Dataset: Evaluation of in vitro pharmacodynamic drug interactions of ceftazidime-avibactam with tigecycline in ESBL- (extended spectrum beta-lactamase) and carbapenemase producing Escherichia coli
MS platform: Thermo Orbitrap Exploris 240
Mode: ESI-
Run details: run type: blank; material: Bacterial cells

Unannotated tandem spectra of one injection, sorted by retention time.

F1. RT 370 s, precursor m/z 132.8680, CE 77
dominant (50-100%): [132.868]
trace (0-4%): [51.984 88.978 94.932]

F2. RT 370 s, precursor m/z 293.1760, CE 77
dominant (50-100%): [221.155 236.106]
major (15-50%): [220.147]
minor (4-15%): [56.006 179.971 192.116 228.100]

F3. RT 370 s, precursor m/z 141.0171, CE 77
dominant (50-100%): [59.014]

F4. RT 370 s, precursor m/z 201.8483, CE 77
dominant (50-100%): [59.014 61.988]
minor (4-15%): [60.017]
trace (0-4%): [74.078 120.902 137.169]

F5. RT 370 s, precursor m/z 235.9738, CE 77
dominant (50-100%): [59.014]
minor (4-15%): [52.285 52.409 132.972]

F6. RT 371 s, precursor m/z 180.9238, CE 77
dominant (50-100%): [83.025]
major (15-50%): [48.728 73.752 99.685 101.010 140.980]

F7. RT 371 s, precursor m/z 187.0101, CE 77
dominant (50-100%): [59.014]
major (15-50%): [137.423 140.514 143.021 159.018]

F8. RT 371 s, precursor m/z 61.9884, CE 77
dominant (50-100%): [61.988]
minor (4-15%): [45.994]

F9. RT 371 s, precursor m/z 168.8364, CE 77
dominant (50-100%): [168.836]
trace (0-4%): [81.874 100.892 113.918]

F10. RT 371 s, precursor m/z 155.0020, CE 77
dominant (50-100%): [40.099 57.559 77.005 91.645]

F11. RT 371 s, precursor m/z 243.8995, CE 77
dominant (50-100%): [61.989]
major (15-50%): [197.907]
minor (4-15%): [59.014 81.044]

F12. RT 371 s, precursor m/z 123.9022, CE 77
dominant (50-100%): [123.902]
minor (4-15%): [43.030 43.643 95.238 112.616 115.614]
